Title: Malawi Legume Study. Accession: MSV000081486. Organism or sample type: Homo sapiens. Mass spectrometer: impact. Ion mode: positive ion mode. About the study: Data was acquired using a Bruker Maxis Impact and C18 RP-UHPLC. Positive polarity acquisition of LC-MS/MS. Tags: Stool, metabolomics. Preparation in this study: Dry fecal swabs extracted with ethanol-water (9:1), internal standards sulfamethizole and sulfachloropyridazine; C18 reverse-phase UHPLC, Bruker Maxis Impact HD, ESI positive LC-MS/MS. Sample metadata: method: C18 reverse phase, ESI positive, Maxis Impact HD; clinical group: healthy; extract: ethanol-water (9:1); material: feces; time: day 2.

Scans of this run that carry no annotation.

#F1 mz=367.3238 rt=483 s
<pre>
367.325;100
365.140;11
365.167;6
365.305;5
293.142;2
365.240;2
231.061;2
351.278;2
239.140;2
306.164;2
307.121;2
80.054;2
83.088;2
320.842;2
195.136;2
273.267;2
183.063;1
223.098;1
155.070;1
195.215;1
99.044;1
105.005;1
173.016;1
180.000;1
203.110;1
132.012;1
</pre>

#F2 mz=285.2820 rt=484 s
<pre>
285.282;100
89.070;15
90.981;12
117.097;12
201.198;12
226.057;11
240.282;11
161.114;11
109.101;10
163.160;10
80.947;10
124.085;10
113.060;9
177.127;9
218.918;9
140.118;8
132.107;8
139.111;8
249.915;8
226.101;7
85.100;7
111.088;7
142.085;7
243.296;7
233.909;6
187.177;6
174.096;6
207.116;6
279.908;6
107.083;5
</pre>

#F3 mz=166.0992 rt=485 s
<pre>
166.099;100
124.088;88
107.058;6
148.090;5
125.072;4
81.041;3
123.084;2
126.022;2
152.012;2
121.075;2
126.052;2
149.073;2
121.063;2
125.107;2
</pre>

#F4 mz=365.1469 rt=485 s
<pre>
363.173;100
90.979;85
226.947;48
99.114;47
191.016;47
307.129;45
158.967;44
228.098;44
349.210;40
335.159;37
339.030;37
123.041;35
363.375;34
326.118;31
163.078;29
322.921;29
185.890;27
231.060;27
285.044;27
286.284;27
347.335;27
322.800;26
</pre>

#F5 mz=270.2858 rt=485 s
<pre>
270.282;100
230.142;7
99.121;5
211.040;4
189.109;4
244.013;4
133.089;4
98.098;4
82.943;4
148.088;3
211.100;3
185.892;3
231.130;3
145.079;3
248.094;2
</pre>

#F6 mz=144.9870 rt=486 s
<pre>
121.966;100
144.983;26
102.071;19
85.039;11
131.962;10
86.099;9
</pre>

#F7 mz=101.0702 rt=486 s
<pre>
101.072;100
83.083;12
</pre>

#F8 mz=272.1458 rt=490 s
<pre>
270.283;100
230.142;28
135.002;14
98.078;11
133.102;10
254.254;9
214.953;9
254.144;9
106.088;6
145.012;6
124.088;6
148.083;6
179.980;5
</pre>

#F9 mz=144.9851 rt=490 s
<pre>
121.967;100
104.047;20
144.983;14
86.037;6
85.040;4
131.960;4
81.943;4
129.031;3
</pre>

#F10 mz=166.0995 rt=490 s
<pre>
166.100;100
124.088;60
125.089;6
125.078;5
151.011;3
83.056;3
126.078;3
107.063;3
104.020;3
123.070;3
80.949;3
108.043;2
149.094;2
147.054;2
</pre>

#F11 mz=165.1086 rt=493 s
<pre>
124.089;100
148.088;21
125.077;8
83.057;7
149.086;7
81.965;7
138.062;6
148.045;6
136.092;6
85.039;5
150.082;5
104.023;4
</pre>

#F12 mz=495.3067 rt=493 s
<pre>
495.310;100
339.299;9
123.043;8
145.084;7
167.075;7
216.065;7
493.554;7
453.081;6
393.248;6
333.361;6
322.319;6
428.137;6
254.133;5
153.049;5
266.984;5
312.077;5
493.408;5
477.443;5
493.245;5
90.064;5
307.153;5
335.344;5
415.290;5
87.044;4
153.166;4
185.986;4
451.273;4
281.917;4
313.263;4
477.520;4
184.076;4
251.123;4
460.231;4
82.945;4
209.137;4
271.315;4
</pre>

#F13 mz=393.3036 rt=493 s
<pre>
149.026;100
393.306;59
167.036;33
195.971;11
109.093;9
98.076;8
109.105;8
150.026;8
83.086;8
191.020;8
230.153;8
359.310;7
226.946;7
243.853;7
275.198;7
190.022;6
335.226;6
104.007;6
82.946;6
168.021;6
335.117;6
113.130;6
148.925;6
281.168;5
293.134;5
348.945;5
377.331;5
391.261;5
195.126;4
</pre>

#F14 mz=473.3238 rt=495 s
<pre>
361.197;100
473.321;87
471.340;71
305.136;48
417.261;43
362.207;19
249.070;17
306.139;12
380.889;12
173.040;11
105.050;10
418.279;10
145.999;9
162.912;9
336.941;8
200.957;8
138.906;8
433.251;8
151.078;7
408.854;7
209.075;7
415.383;7
470.049;7
227.173;7
80.947;6
250.065;6
314.760;6
471.262;6
199.037;6
201.983;6
361.151;6
195.010;5
113.951;5
316.914;5
330.173;5
419.243;5
</pre>

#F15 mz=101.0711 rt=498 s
<pre>
101.071;100
83.086;8
</pre>

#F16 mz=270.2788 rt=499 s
<pre>
230.152;100
135.007;89
183.082;89
248.726;76
252.202;59
212.031;57
157.021;54
177.106;46
184.883;46
241.104;37
</pre>

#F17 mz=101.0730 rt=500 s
<pre>
101.072;100
83.086;25
</pre>

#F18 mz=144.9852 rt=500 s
<pre>
121.969;100
144.984;39
85.038;13
104.047;13
123.963;6
131.964;5
128.036;4
87.022;4
86.044;3
103.047;2
</pre>

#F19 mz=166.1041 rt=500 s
<pre>
124.089;100
166.101;95
84.046;14
148.090;13
125.093;9
125.071;8
107.060;7
81.043;6
96.044;4
97.074;3
149.068;3
149.093;3
137.072;2
150.064;2
</pre>

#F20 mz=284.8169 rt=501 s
<pre>
90.979;100
254.163;93
283.111;82
181.164;77
185.089;73
99.115;66
283.186;66
148.948;64
214.056;61
216.928;61
196.087;57
169.033;55
170.102;55
116.975;52
251.913;50
195.977;43
242.130;41
195.180;39
243.885;39
282.099;39
282.825;39
</pre>

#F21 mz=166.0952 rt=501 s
<pre>
124.088;100
148.093;12
125.075;7
122.072;3
149.075;3
164.145;3
120.084;3
84.057;3
107.059;3
</pre>

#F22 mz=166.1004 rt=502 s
<pre>
166.099;100
124.089;98
125.084;14
107.057;10
151.015;4
149.077;4
126.078;4
98.917;3
84.046;3
148.088;3
109.077;2
125.059;2
81.043;2
124.062;2
83.058;2
</pre>

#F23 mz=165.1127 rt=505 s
<pre>
124.090;100
125.092;20
148.090;11
149.090;10
107.065;9
84.044;8
81.042;6
83.049;5
137.095;5
142.969;5
90.977;4
80.947;4
150.066;4
</pre>

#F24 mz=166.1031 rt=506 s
<pre>
166.100;100
124.089;58
148.088;6
83.060;5
125.088;5
107.063;4
84.044;3
80.949;3
126.070;3
81.046;2
149.082;2
82.026;2
138.101;2
139.080;2
151.014;2
109.079;2
109.102;1
84.030;1
</pre>

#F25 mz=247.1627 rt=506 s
<pre>
124.089;100
148.090;20
125.091;15
107.063;14
80.947;13
107.962;8
165.121;8
172.092;8
207.095;7
204.982;7
124.067;6
188.996;6
190.119;6
162.909;5
239.991;4
</pre>

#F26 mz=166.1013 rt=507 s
<pre>
166.100;100
124.089;73
125.087;7
148.089;4
149.088;3
126.094;2
83.054;2
139.089;2
150.068;2
124.038;2
126.065;2
109.047;2
81.041;1
108.060;1
126.147;1
110.024;1
107.054;1
</pre>

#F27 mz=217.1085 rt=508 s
<pre>
217.110;100
80.949;25
175.107;12
135.099;11
111.095;10
172.099;10
</pre>

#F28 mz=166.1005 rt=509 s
<pre>
166.100;100
124.088;83
148.088;8
95.105;5
125.090;4
125.071;4
149.943;4
84.047;3
107.061;3
108.004;3
149.077;3
81.046;2
</pre>

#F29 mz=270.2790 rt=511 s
<pre>
270.281;100
230.140;22
148.087;15
135.003;12
85.028;11
209.964;11
137.058;8
141.049;8
151.001;7
170.118;7
182.008;7
171.089;6
152.016;5
225.108;5
200.089;5
254.220;5
255.062;5
</pre>

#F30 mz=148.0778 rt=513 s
<pre>
123.964;100
104.046;8
102.052;7
87.017;6
133.962;5
</pre>

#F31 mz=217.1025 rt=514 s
<pre>
217.106;100
80.945;46
90.977;25
144.020;9
189.101;9
121.050;8
199.130;7
135.093;6
111.090;6
</pre>

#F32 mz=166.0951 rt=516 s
<pre>
166.097;100
124.086;72
107.060;10
125.071;10
83.059;9
148.090;4
164.127;2
107.009;2
151.013;2
97.947;2
126.101;2
84.044;2
131.968;2
</pre>

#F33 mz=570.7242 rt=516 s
<pre>
570.720;100
568.569;24
233.180;20
184.890;17
117.094;15
226.948;14
285.809;13
346.797;12
186.110;11
186.130;10
233.020;10
248.157;10
207.133;10
244.159;9
409.282;9
501.029;9
534.492;9
317.879;8
458.976;8
81.032;8
182.085;8
344.810;8
523.314;8
311.220;8
340.777;8
403.194;8
317.210;7
563.362;7
242.859;7
300.286;7
508.057;7
555.313;7
263.960;6
</pre>

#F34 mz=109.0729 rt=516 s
<pre>
109.077;100
88.001;10
</pre>

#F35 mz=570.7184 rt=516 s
<pre>
570.720;100
169.036;13
568.567;12
186.115;11
81.030;9
568.380;9
267.109;8
184.887;8
273.694;8
111.066;8
233.176;8
376.253;8
245.167;7
390.270;7
526.847;7
392.351;7
273.185;6
353.802;6
148.050;6
568.275;6
215.146;6
263.954;5
267.721;5
233.910;5
</pre>

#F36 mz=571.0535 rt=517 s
<pre>
571.057;100
117.090;12
186.118;9
305.886;7
302.201;6
118.091;6
568.531;5
175.137;5
92.990;4
184.886;4
489.074;4
564.381;4
399.240;4
466.285;4
157.099;4
244.172;4
258.287;4
332.244;4
569.297;4
331.212;4
228.819;4
262.202;4
300.887;4
251.963;3
404.937;3
322.189;3
327.308;3
569.069;3
</pre>

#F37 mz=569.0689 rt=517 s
<pre>
352.805;100
526.186;96
215.143;87
184.892;78
81.031;70
213.781;70
283.281;69
565.715;69
295.152;67
282.286;65
233.028;59
446.714;59
201.173;56
226.930;56
376.937;56
195.967;54
322.215;54
566.095;54
252.126;52
270.987;52
295.847;52
371.226;52
235.160;50
285.930;50
553.412;50
182.134;48
132.986;46
296.340;46
362.917;46
487.315;46
180.917;44
467.809;44
</pre>

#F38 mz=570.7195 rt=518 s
<pre>
570.720;100
186.126;23
117.090;19
175.130;10
267.179;9
371.239;8
267.849;7
215.147;6
255.159;6
326.239;5
81.030;5
389.910;4
503.185;4
568.575;4
184.890;4
234.191;4
516.630;4
532.240;4
532.169;4
227.084;3
291.212;3
315.796;3
308.099;3
</pre>

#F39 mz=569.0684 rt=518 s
<pre>
186.126;100
117.089;62
244.166;50
567.370;45
184.869;45
563.378;37
287.195;26
566.577;26
203.187;25
344.803;25
524.860;25
261.113;24
310.310;23
331.232;23
233.148;22
263.966;21
121.055;21
269.267;21
284.277;21
302.196;21
352.801;21
502.273;21
270.279;20
429.268;20
564.388;20
</pre>

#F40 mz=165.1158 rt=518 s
<pre>
124.087;100
165.114;44
148.085;17
125.077;9
137.069;6
83.048;6
95.048;5
121.028;4
141.065;4
123.088;4
</pre>
